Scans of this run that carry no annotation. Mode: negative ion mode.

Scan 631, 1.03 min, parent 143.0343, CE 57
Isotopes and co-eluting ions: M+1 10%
56.5212 <63>  87.4213 <100>  118.4754 <86>

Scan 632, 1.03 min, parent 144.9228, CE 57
87.0081 <84>  100.7680 <33>  104.7503 <34>  109.8521 <34>  115.9201 <100>  134.7165 <31>

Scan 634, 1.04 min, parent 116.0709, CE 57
73.0117 <7>  97.9795 <9>  99.9249 <100>  116.0708 <40>

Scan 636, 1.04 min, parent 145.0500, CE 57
80.9945 <21>  87.0080 <54>  99.9247 <18>  104.9451 <17>  115.9198 <100>

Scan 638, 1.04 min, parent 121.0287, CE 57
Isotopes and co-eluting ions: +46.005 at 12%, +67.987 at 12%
71.1116 <13>  78.8090 <13>  79.9457 <14>  90.3062 <14>  121.0289 <100>

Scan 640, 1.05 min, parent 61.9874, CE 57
51.8582 <2>  61.9874 <100>

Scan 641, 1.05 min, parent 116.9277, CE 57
63.0457 <4>  73.0285 <41>  99.9249 <64>  109.0042 <4>  116.9278 <100>

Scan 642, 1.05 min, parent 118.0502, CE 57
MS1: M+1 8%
53.9640 <37>  74.0237 <38>  100.9250 <100>  107.8725 <42>

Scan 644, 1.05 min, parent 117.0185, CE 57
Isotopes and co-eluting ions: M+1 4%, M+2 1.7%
69.9905 <4>  73.0287 <58>  79.0142 <4>  79.0208 <4>  99.0082 <9>  99.9249 <100>  100.9247 <7>  117.0186 <12>

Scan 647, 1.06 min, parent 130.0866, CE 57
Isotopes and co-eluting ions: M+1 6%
55.8224 <6>  104.5093 <6>  104.7517 <6>  130.0866 <100>

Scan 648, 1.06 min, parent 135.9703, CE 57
58.9248 <19>  70.1044 <18>  102.8575 <19>  135.9700 <100>

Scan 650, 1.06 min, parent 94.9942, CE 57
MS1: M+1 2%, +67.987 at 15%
52.0733 <23>  76.9693 <42>  91.0709 <24>  94.9943 <100>

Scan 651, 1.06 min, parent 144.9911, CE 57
87.0078 <48>  115.9199 <100>  137.4753 <22>

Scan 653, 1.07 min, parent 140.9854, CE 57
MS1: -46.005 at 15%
58.5334 <72>  64.0202 <62>  69.7447 <63>  77.3544 <67>  90.4276 <61>  118.4730 <62>  133.7888 <100>

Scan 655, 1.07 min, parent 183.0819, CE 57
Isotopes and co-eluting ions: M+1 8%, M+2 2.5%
68.9946 <27>  94.9162 <39>  99.0834 <13>  112.9846 <28>  138.9065 <19>  139.0916 <94>  183.0820 <100>

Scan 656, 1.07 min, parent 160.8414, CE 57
75.0323 <7>  105.0955 <7>  116.9274 <36>  140.1425 <8>  160.8415 <100>

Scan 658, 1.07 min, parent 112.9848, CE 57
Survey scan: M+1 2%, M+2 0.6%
68.9948 <100>  112.9848 <2>

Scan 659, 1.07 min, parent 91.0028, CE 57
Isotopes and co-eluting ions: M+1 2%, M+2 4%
64.6563 <84>  65.4978 <100>  71.8607 <95>  72.2528 <98>  81.8212 <77>

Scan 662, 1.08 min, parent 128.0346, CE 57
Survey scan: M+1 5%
62.2524 <12>  69.9013 <11>  88.0979 <10>  100.5097 <15>  117.6504 <13>  128.0345 <100>

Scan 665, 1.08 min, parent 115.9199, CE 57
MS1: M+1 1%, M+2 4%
50.2585 <6>  58.3358 <6>  99.9248 <70>  115.9197 <100>

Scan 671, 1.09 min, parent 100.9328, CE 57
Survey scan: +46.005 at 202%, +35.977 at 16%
90.8769 <55>  100.9324 <100>

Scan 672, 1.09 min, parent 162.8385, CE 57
52.7487 <7>  76.1786 <6>  106.3942 <8>  122.9901 <8>  144.1654 <8>  162.8386 <100>

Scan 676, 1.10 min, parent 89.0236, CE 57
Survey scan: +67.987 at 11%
50.0327 <58>  50.2427 <57>  50.4712 <55>  51.0869 <49>  55.4361 <59>  71.3235 <55>  78.3425 <57>  89.0231 <100>

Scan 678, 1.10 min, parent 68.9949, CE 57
52.7526 <5>  53.5951 <6>  59.7174 <7>  68.9948 <100>

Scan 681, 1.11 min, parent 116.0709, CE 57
52.0560 <6>  99.9251 <100>  116.0710 <40>

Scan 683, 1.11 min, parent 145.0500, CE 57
80.9948 <22>  87.0079 <31>  115.9196 <100>  119.1290 <20>

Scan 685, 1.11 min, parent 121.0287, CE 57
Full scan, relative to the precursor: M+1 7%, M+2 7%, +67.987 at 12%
58.5020 <14>  121.0289 <100>

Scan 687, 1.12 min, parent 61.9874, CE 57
50.3342 <2>  51.1771 <2>  52.9324 <2>  61.9874 <100>

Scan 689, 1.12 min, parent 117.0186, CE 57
73.0285 <21>  99.9250 <100>  117.0183 <9>

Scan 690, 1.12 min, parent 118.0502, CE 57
56.2992 <31>  57.7114 <38>  57.7541 <33>  79.8793 <36>  99.6309 <39>  100.9248 <100>  102.6033 <38>  104.4725 <32>  113.2767 <36>

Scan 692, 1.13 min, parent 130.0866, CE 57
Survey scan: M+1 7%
107.1114 <6>  113.7581 <8>  130.0866 <100>

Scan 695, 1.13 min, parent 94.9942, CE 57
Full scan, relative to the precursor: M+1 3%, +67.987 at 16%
57.4786 <18>  57.5942 <18>  60.5463 <19>  76.9692 <38>  94.9941 <100>

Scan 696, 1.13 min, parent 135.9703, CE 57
64.5826 <19>  66.7448 <19>  89.7238 <22>  108.3506 <17>  135.9699 <100>

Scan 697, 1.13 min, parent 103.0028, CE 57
59.0128 <100>  63.8080 <56>

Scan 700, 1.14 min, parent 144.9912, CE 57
53.5412 <19>  66.8332 <17>  87.0079 <21>  89.5049 <19>  115.9198 <100>  128.7252 <21>  132.7915 <22>  134.3824 <20>

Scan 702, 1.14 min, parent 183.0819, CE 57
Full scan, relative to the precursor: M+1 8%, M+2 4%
68.9947 <40>  79.1029 <22>  94.9159 <100>  108.9698 <21>  112.9850 <56>  138.9056 <55>  139.0916 <70>  163.0016 <28>  183.0816 <82>

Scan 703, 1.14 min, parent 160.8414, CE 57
57.9971 <8>  76.0118 <8>  99.9250 <9>  116.9277 <35>  160.8416 <100>

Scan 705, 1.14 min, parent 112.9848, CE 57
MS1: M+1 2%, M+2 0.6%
68.9949 <100>  112.9846 <3>

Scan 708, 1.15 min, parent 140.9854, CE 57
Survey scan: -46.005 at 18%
87.6616 <94>  121.2168 <100>

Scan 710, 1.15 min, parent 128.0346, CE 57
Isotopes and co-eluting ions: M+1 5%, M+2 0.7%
50.7853 <8>  53.2381 <8>  53.9373 <8>  84.5500 <9>  88.8476 <10>  116.1879 <10>  121.2393 <10>  128.0344 <100>

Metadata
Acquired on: Thermo Q Exactive HF hybrid Orbitrap
Study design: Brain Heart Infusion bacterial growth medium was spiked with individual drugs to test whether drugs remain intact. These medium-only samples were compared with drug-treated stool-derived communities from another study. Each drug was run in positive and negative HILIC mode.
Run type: blank
Dataset: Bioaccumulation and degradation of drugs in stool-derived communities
